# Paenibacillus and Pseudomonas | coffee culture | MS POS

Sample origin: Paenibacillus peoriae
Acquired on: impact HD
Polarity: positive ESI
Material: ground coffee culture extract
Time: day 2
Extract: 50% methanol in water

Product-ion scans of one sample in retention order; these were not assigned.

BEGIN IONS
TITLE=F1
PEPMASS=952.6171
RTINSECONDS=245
225.0979 16
338.1935 32
437.2691 31
520.3085 31
538.3208 19
619.3824 42
637.3909 16
708.4319 34
949.5859 100
950.5892 64
END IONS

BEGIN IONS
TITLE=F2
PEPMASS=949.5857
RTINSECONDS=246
225.0985 11
338.1930 25
406.2609 9
437.2685 20
519.3507 16
520.3115 18
538.3219 12
619.3822 28
708.4324 21
949.5864 100
END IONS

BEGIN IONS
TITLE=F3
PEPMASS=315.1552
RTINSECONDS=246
105.0261 13
137.0306 12
138.0417 25
147.0816 8
149.0253 11
167.0846 100
168.0880 10
268.1144 15
271.1612 13
315.1561 18
END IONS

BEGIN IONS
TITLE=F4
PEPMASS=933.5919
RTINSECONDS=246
86.0482 5
247.1568 8
275.1544 5
320.1428 6
606.3286 3
930.5042 8
930.5621 5
931.4988 6
931.5417 7
933.5897 100
END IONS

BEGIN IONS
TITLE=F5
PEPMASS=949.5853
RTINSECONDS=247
263.1547 6
338.1953 6
406.2601 6
437.2692 5
519.3520 8
520.3113 5
619.3821 6
630.4258 7
632.4398 5
949.5865 100
END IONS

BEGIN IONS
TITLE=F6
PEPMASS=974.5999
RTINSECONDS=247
251.1168 4
463.2892 2
645.3915 2
709.4437 2
734.4537 3
861.5134 3
971.4878 3
971.5688 4
972.5440 5
974.6002 100
END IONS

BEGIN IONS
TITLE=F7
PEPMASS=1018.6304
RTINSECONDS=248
166.0891 16
320.1454 13
357.1878 31
470.2787 40
583.3699 34
584.3707 15
678.3505 22
696.4583 16
1016.6434 20
1018.6269 100
END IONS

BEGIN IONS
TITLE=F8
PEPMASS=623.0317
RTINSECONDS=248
195.0579 16
393.9600 14
413.9680 12
415.9615 11
455.9809 13
475.9866 16
477.9839 36
540.0039 92
558.0164 26
623.0319 100
END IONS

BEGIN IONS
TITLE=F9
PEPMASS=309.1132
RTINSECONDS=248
80.9839 15
137.0234 13
145.0650 12
149.0247 13
164.0739 14
224.0795 12
234.0618 12
264.0807 14
264.1165 16
309.1136 100
END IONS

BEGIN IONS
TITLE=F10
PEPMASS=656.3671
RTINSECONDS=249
70.0127 16
156.0680 3
183.1187 4
195.0586 4
229.1305 100
230.1342 11
253.1325 3
281.1306 46
282.1339 7
428.2101 4
END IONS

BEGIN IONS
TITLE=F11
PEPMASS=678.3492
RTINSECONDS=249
120.0389 4
207.0846 5
229.1285 6
382.1627 6
495.2536 7
565.2614 30
566.2648 11
675.3638 4
676.3185 3
678.3500 100
END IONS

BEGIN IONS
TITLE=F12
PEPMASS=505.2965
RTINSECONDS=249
132.0424 12
150.0556 100
178.0552 83
195.0584 35
208.1184 11
219.1228 32
236.1158 35
264.1121 11
275.1188 22
349.2108 55
END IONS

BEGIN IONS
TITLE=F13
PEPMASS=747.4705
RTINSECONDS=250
86.0481 9
120.0395 5
229.1305 9
239.1131 6
744.3124 6
744.3721 5
745.3232 7
745.3742 6
745.4317 5
747.4689 100
END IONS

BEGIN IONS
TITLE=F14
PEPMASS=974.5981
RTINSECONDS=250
86.0483 3
377.1718 4
467.3232 3
734.4487 4
971.4904 4
971.5652 6
972.3965 3
972.5155 6
972.5539 6
974.6003 100
END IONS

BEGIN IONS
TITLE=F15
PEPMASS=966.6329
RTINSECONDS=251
310.1969 51
352.2103 49
393.2393 64
451.2842 76
534.3249 50
552.3344 41
581.3641 61
633.3998 100
722.4499 92
963.6005 58
END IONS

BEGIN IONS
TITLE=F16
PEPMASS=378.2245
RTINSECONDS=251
120.0405 12
137.0204 10
153.0670 10
195.0602 11
334.1236 10
335.1313 10
362.1300 13
376.1585 11
376.2115 12
378.2255 100
END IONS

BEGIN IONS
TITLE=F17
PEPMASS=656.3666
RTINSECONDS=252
70.0124 15
86.0476 5
195.0569 6
229.1301 100
230.1324 13
281.1311 53
282.1343 9
305.1691 5
428.2094 7
654.3000 5
END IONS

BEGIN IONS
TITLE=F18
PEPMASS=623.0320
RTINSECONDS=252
195.0584 11
393.9637 15
415.9614 10
455.9802 14
475.9871 15
477.9826 34
540.0029 80
541.0084 15
558.0155 25
623.0331 100
END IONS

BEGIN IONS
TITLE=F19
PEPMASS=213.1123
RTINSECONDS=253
121.0359 18
122.0433 100
123.0461 6
135.0542 5
169.0439 11
170.0492 8
193.0475 6
198.0610 5
211.0596 7
213.1128 26
END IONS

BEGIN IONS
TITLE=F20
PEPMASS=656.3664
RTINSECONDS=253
70.0125 17
171.1175 8
183.1166 8
195.0596 15
229.1303 100
230.1335 17
281.1306 46
428.2100 9
654.2941 9
654.3505 9
END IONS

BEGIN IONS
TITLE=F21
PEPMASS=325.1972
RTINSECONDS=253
82.0158 18
138.0902 100
139.0925 11
175.0464 6
251.1889 24
252.1930 6
295.1843 6
297.1991 57
298.2036 10
323.1220 7
END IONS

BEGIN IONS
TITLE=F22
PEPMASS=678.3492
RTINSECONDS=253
86.0477 14
195.0582 11
229.1302 26
336.2377 11
565.2593 27
566.2731 11
675.3508 10
676.2840 10
676.3812 10
678.3499 100
END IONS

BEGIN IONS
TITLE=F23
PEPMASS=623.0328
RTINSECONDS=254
195.0579 12
281.1311 58
393.9594 13
415.9620 14
455.9812 15
475.9869 17
477.9834 34
540.0025 87
558.0138 27
623.0319 100
END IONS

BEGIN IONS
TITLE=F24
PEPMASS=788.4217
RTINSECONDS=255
195.0586 3
229.1323 3
279.1509 4
336.2368 2
717.3831 11
718.3823 4
785.3945 3
786.3670 2
786.4227 4
788.4221 100
END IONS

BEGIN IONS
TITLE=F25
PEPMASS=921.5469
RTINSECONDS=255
86.0482 3
320.1431 2
354.2274 3
467.3156 2
468.3154 4
774.4757 4
918.3914 2
918.5002 6
919.5008 6
921.5524 100
END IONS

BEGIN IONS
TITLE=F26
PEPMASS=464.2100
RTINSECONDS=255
136.0382 11
187.0572 100
188.0606 10
193.1049 28
195.0582 28
221.1039 42
351.1747 10
351.2126 12
462.2805 13
464.2099 29
END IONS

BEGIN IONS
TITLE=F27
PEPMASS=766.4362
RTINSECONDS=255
86.0479 77
195.0589 37
229.1326 32
255.1120 28
282.1658 30
368.2083 100
399.2148 48
512.3054 28
764.3904 43
766.4301 28
END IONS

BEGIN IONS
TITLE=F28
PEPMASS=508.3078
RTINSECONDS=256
150.0555 26
195.0596 100
208.1182 14
236.1168 37
264.1137 14
349.2099 85
350.2143 16
506.2056 15
506.2385 13
508.3061 40
END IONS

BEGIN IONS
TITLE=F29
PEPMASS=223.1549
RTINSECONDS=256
83.0106 9
110.0039 9
111.0123 100
112.0168 8
137.0315 8
138.0413 15
153.0675 69
180.0961 14
181.1028 17
223.1552 29
END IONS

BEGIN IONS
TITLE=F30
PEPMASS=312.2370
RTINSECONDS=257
93.0224 19
95.0026 18
95.0396 27
123.0774 18
147.0803 21
153.0213 20
165.0951 18
179.1121 40
209.0908 100
277.1994 28
END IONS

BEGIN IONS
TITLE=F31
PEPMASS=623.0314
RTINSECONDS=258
195.0577 11
393.9591 13
413.9684 11
455.9819 15
475.9839 17
477.9827 33
540.0023 84
541.0049 10
558.0136 32
623.0316 100
END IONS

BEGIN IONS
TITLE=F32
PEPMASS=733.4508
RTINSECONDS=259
86.0485 5
120.0398 3
229.1338 3
620.3636 12
621.3682 5
730.3689 3
730.4841 11
731.3647 3
731.4825 7
733.4516 100
END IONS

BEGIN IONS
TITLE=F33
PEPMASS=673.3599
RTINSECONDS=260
86.0470 22
120.0401 25
154.0517 20
195.0599 23
329.1359 29
335.2047 47
442.2280 22
670.3322 27
670.3807 22
673.3600 100
END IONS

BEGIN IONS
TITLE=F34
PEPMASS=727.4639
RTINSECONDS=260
72.0287 11
295.1470 23
313.1600 48
384.2376 12
394.2235 65
395.2265 15
412.2353 100
413.2386 24
483.2765 77
484.2795 21
END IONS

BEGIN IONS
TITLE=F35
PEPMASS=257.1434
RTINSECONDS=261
103.0103 10
105.0258 100
106.0294 13
109.0324 12
123.0148 15
124.0233 44
137.0332 41
153.0668 97
228.1004 16
257.1432 65
END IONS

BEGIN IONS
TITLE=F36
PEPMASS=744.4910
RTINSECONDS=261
295.1478 17
313.1589 38
394.2233 53
395.2254 13
412.2352 89
413.2376 27
483.2762 100
484.2794 29
596.3638 15
636.3566 60
END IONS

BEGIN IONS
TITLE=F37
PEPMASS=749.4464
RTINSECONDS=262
437.2648 1
523.2724 3
590.3506 2
592.3401 1
618.3482 1
636.3580 16
637.3619 5
638.3650 1
705.4210 2
749.4465 100
END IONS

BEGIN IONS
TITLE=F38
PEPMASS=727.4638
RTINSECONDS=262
185.0981 16
295.1466 26
313.1600 65
384.2380 16
394.2233 74
395.2256 16
412.2355 100
413.2383 22
483.2764 79
484.2778 22
END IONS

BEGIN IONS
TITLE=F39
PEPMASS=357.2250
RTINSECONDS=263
85.0163 8
86.0480 100
96.0006 8
121.0598 7
132.0631 27
138.0905 27
139.0933 7
198.1221 17
285.1755 10
331.1861 20
END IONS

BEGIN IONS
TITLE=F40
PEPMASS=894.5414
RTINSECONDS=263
327.2108 2
328.2147 1
440.3033 2
441.3097 2
467.3150 2
575.3416 4
576.3444 3
747.4664 5
748.4695 2
894.5402 100
END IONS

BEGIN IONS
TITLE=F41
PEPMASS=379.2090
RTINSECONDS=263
209.1019 23
266.1148 33
292.1846 37
293.1866 38
302.1693 49
303.1716 33
376.2477 54
377.1442 21
377.2528 100
379.2102 52
END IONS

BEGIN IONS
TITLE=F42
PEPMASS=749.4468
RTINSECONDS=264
86.0484 2
338.2535 1
398.2323 2
523.2691 2
590.3527 2
636.3591 15
637.3632 3
705.4229 2
746.4567 2
749.4468 100
END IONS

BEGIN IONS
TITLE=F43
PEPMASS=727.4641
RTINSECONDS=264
72.0288 15
245.1641 16
295.1487 26
313.1590 51
384.2393 17
394.2238 72
412.2350 100
413.2388 26
483.2761 76
484.2796 22
END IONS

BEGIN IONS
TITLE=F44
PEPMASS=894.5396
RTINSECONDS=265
86.0482 3
195.0578 4
465.2620 2
564.3398 2
575.3435 3
747.4664 7
748.4749 2
891.4794 3
892.5140 3
894.5407 100
END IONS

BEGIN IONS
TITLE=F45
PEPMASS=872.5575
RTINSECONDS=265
86.0480 15
227.1500 7
320.1442 46
321.1476 8
327.2128 100
328.2164 14
433.2365 7
440.3053 81
441.3078 18
553.3942 25
END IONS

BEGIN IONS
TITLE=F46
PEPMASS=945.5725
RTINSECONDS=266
393.2391 2
492.2857 1
534.3262 1
591.3570 1
592.3608 1
633.3981 1
680.4120 1
832.4862 3
833.4909 1
945.5720 100
END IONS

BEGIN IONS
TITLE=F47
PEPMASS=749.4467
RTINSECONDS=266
86.0469 2
636.3608 11
637.3539 3
745.4509 15
746.4539 100
747.3732 2
747.4575 25
749.4459 75
END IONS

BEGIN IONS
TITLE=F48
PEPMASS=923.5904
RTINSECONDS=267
309.1641 66
408.2395 63
491.2804 100
492.2839 29
509.2919 52
590.3533 100
591.3586 29
608.3648 37
679.4044 82
680.4085 29
END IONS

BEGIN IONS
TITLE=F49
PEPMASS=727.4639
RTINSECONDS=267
86.0478 55
173.0610 57
313.1600 27
325.1966 100
326.2001 81
394.2237 34
412.2357 55
438.2874 54
439.2920 70
483.2757 41
END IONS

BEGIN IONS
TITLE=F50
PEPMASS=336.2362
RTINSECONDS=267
80.9826 9
105.0268 6
174.0586 5
194.0856 33
208.1038 19
265.0893 6
291.1039 6
334.1347 8
334.2157 18
336.2361 100
END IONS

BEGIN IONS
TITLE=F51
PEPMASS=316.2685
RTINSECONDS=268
81.0205 77
83.0366 39
93.0235 32
95.0397 100
97.0556 37
109.0577 83
123.0771 40
133.0627 32
147.0804 39
161.0983 27
END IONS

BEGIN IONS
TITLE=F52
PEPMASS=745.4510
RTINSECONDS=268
95.9990 2
195.0573 2
338.2535 4
412.2350 2
483.2778 2
534.3206 1
636.3593 2
688.4260 2
707.3342 1
745.4521 100
END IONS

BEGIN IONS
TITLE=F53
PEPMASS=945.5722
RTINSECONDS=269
320.1460 1
393.2372 1
440.3077 1
591.3572 1
679.4058 1
680.4031 1
814.4709 1
832.4858 3
833.4899 1
945.5733 100
END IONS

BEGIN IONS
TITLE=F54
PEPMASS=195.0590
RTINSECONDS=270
83.0111 6
108.9965 3
110.0285 23
123.0025 12
138.0287 100
139.0314 5
195.0591 31
END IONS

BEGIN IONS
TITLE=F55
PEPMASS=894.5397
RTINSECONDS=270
320.1457 2
327.2119 2
328.2115 2
352.2452 3
440.3043 2
465.3383 2
747.4677 6
748.4670 2
892.5188 3
894.5394 100
END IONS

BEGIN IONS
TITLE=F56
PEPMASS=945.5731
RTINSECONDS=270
320.1469 1
492.2830 1
517.3332 1
591.3634 1
592.3587 1
630.4250 1
680.4073 1
832.4844 3
833.4908 1
945.5731 100
END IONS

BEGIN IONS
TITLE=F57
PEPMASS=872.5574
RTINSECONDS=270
86.0477 17
214.1180 9
320.1447 50
321.1494 11
327.2118 100
328.2165 20
433.2362 9
440.3037 86
441.3083 22
553.3957 21
END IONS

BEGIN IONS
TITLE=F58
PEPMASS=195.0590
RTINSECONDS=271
83.0115 6
108.9963 4
110.0284 23
123.0024 13
138.0287 100
139.0319 6
195.0591 29
END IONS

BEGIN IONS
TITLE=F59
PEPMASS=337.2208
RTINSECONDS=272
107.0408 2
150.0918 4
180.0703 5
194.0899 4
195.0618 3
259.1033 3
309.1967 5
335.1385 3
335.2259 4
337.2215 100
END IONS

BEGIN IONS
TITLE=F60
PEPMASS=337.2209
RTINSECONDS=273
80.9820 7
152.1099 9
180.0658 6
194.0868 6
195.0589 5
309.2032 6
335.1253 6
335.2099 6
335.2284 6
337.2215 100
END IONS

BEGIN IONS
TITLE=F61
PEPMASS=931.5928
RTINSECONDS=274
424.3095 1
478.3036 1
577.3733 1
800.4905 1
818.5057 2
819.5082 1
927.5612 1
928.5688 2
929.5753 4
931.5934 100
END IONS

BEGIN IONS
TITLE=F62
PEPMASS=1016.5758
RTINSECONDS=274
309.1667 2
460.2401 2
483.2777 2
484.2826 3
491.2823 4
590.3555 2
679.4023 2
1013.5953 2
1014.6107 2
1016.5754 100
END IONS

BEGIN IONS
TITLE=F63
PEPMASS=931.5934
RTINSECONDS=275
377.1707 1
478.3019 1
577.3801 1
666.4241 1
800.4967 1
818.5104 2
819.5059 1
928.5721 1
929.5760 2
931.5928 100
END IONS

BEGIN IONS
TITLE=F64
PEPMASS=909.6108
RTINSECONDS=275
182.0873 45
295.1841 90
394.2597 76
477.3012 86
495.3130 53
576.3749 100
577.3766 32
594.3857 38
665.4260 78
666.4284 31
END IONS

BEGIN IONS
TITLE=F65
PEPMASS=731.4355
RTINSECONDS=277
437.2649 1
505.2614 3
520.3044 1
572.3394 2
573.3431 1
600.3329 1
618.3489 16
619.3505 6
620.3521 1
731.4356 100
END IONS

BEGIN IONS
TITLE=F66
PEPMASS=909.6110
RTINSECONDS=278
182.0870 48
295.1838 84
394.2597 66
477.3012 86
495.3128 57
576.3749 100
577.3762 35
594.3864 39
665.4261 80
666.4284 32
END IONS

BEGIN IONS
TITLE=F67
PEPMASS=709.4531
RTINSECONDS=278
72.0291 13
157.1003 9
183.0830 7
185.0985 7
295.1477 84
296.1506 10
394.2239 100
395.2252 27
465.2647 44
466.2686 13
END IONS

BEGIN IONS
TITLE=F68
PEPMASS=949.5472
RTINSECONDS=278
320.1446 3
403.2616 2
406.2612 3
516.3507 2
519.3516 4
903.5327 3
904.5369 2
909.5403 2
947.5670 6
949.5477 100
END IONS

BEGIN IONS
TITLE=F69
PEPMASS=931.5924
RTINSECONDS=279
86.0480 3
325.1967 8
326.2009 3
377.1704 13
378.1736 6
438.2885 7
439.2919 4
818.5070 3
928.5665 2
931.5930 100
END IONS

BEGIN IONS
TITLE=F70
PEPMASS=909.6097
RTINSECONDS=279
182.0867 49
295.1836 83
394.2596 69
477.3009 85
495.3127 50
576.3750 100
577.3773 35
594.3867 34
665.4246 85
666.4291 29
END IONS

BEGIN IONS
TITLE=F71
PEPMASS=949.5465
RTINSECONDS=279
320.1448 2
325.1953 1
377.1696 1
403.2607 2
406.2606 2
516.3522 1
519.3473 2
909.5527 2
947.5635 3
949.5471 100
END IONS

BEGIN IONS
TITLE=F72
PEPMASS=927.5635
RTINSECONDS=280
86.0486 13
325.1967 47
377.1699 100
378.1747 19
438.2883 58
439.2927 16
551.3789 18
576.3747 20
665.4241 21
927.5614 22
END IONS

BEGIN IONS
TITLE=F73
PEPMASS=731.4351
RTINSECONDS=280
195.0592 2
336.2364 4
437.1847 7
437.2671 2
505.2561 3
572.3420 2
618.3455 16
619.3528 6
729.3120 2
731.4357 100
END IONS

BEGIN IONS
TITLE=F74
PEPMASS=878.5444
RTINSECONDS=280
195.0594 1
311.2170 1
312.2187 1
425.3114 1
426.3122 1
731.4720 6
732.4767 2
733.4743 1
876.5294 1
878.5450 100
END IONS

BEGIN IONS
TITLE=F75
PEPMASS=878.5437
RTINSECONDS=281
311.2150 1
312.2188 1
320.1451 1
424.3084 1
425.3104 1
731.4728 7
732.4757 3
733.4725 1
876.5169 1
878.5439 100
END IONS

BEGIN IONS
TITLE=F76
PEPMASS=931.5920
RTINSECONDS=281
325.1968 5
377.1705 8
378.1725 4
438.2902 5
439.2891 3
818.5026 2
927.5583 4
928.5684 7
929.5723 3
931.5930 100
END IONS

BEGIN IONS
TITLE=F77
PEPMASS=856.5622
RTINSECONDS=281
86.0483 17
198.1206 8
311.2163 100
312.2195 20
320.1450 50
321.1469 10
424.3083 85
425.3105 21
433.2368 8
537.3972 20
END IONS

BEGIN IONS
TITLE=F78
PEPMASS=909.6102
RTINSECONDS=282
182.0866 54
295.1836 74
394.2595 68
477.3001 79
495.3127 60
576.3746 100
577.3777 33
594.3839 33
665.4251 73
666.4263 35
END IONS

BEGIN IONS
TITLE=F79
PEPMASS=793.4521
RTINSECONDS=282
195.0584 1
320.1454 1
337.2591 3
342.1264 1
568.3132 1
646.3795 16
647.3823 6
648.3831 1
791.4742 2
793.4532 100
END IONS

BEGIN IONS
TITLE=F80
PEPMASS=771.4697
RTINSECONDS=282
70.0126 4
86.0478 16
155.0470 21
223.0821 4
320.1447 100
321.1477 20
339.2134 21
340.2180 4
433.2363 4
452.3064 3
END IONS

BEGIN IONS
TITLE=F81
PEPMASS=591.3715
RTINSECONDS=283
195.0590 3
319.1838 5
365.1920 17
366.1957 4
380.2413 3
432.2733 4
478.2842 55
479.2884 16
480.2868 3
591.3726 100
END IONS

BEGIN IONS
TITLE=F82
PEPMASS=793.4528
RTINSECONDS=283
195.0581 3
249.1353 1
275.1584 2
337.2601 6
437.1862 2
646.3798 16
647.3817 5
790.4827 2
791.4701 4
793.4540 100
END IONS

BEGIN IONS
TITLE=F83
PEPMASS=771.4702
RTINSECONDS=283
70.0129 6
86.0476 16
155.0469 23
223.0846 7
314.2626 5
320.1448 100
321.1492 17
339.2149 20
340.2167 5
452.3038 4
END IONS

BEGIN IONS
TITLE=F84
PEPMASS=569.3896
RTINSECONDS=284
86.0486 100
87.0525 8
184.1034 15
195.0583 19
196.0628 7
245.1625 42
297.2062 7
313.2570 26
325.1982 42
326.2038 9
END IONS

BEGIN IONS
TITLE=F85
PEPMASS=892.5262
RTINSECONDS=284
320.1451 1
321.1469 1
325.1953 1
326.2003 1
438.2887 1
439.2934 1
745.4503 6
746.4563 2
747.4570 1
892.5257 100
END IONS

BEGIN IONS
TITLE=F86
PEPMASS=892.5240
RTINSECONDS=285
320.1449 1
321.1464 1
325.1976 1
438.2883 1
439.2912 1
745.4510 7
746.4547 3
747.4586 1
892.5240 100
END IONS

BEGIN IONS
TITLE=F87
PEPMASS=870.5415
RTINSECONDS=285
86.0480 20
155.0471 11
320.1449 100
321.1483 17
325.1968 82
326.1998 15
433.2359 10
438.2885 99
439.2919 24
551.3782 22
END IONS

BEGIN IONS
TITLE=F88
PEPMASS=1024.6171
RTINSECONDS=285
184.0437 1
542.3180 1
669.3952 1
670.4068 1
688.4109 1
759.4495 1
911.5314 2
912.5394 1
1022.6000 1
1024.6169 100
END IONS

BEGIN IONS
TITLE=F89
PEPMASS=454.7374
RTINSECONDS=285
120.0399 45
329.6836 9
352.6864 41
353.1870 16
358.1956 7
358.6975 6
381.1999 100
381.7011 34
382.2021 13
454.7383 35
END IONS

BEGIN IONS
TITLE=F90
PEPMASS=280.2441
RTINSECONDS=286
81.0200 69
83.0365 33
93.0228 32
95.0393 100
105.0261 27
107.0424 23
109.0580 55
119.0441 24
121.0606 25
133.0628 31
END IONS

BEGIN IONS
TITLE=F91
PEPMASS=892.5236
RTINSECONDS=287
235.1206 1
319.1610 1
320.1449 2
321.1482 1
325.1970 1
352.2457 1
465.3356 1
745.4521 7
746.4548 3
892.5241 100
END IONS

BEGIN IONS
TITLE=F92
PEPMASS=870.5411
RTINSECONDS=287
86.0480 20
155.0469 13
320.1451 100
321.1481 16
325.1969 87
326.1999 15
433.2361 11
438.2889 89
439.2928 24
551.3783 19
END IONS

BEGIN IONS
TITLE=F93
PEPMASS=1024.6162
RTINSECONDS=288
394.2573 1
477.2964 2
520.3353 1
576.3698 1
647.4221 1
665.4275 2
911.5311 2
1021.5575 2
1022.5865 3
1024.6160 100
END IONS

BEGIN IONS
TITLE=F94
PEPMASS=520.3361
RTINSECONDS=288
86.0481 3
104.0628 14
124.9598 5
184.0432 100
185.0464 6
337.2597 2
502.3242 2
520.3362 14
END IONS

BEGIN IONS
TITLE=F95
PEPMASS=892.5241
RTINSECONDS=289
155.0467 2
235.1204 10
320.1450 15
321.1476 3
348.2149 8
461.3067 9
462.3045 3
745.4536 7
746.4552 2
892.5252 100
END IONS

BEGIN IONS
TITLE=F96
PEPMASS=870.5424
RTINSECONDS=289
86.0480 20
155.0468 15
320.1449 100
321.1497 16
325.1974 89
326.2012 18
433.2374 10
438.2887 98
439.2921 26
551.3788 22
END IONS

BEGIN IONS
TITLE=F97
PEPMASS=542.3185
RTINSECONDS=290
86.0482 4
104.0629 27
146.9463 19
337.2599 12
338.2633 3
483.2432 100
484.2466 25
485.2482 4
542.3193 13
END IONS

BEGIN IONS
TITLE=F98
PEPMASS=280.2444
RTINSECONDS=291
81.0200 68
83.0368 32
91.0069 24
95.0395 100
97.0554 23
105.0260 32
107.0422 26
109.0581 52
133.0630 26
147.0811 24
END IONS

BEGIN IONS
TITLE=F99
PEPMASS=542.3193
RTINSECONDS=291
86.0479 6
104.0631 29
146.9457 26
320.2406 4
337.2589 17
338.2625 4
483.2426 100
484.2457 27
485.2504 4
542.3196 15
END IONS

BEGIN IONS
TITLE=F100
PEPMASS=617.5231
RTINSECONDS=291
316.2090 3
317.2118 3
318.2245 5
320.2407 100
321.2442 20
END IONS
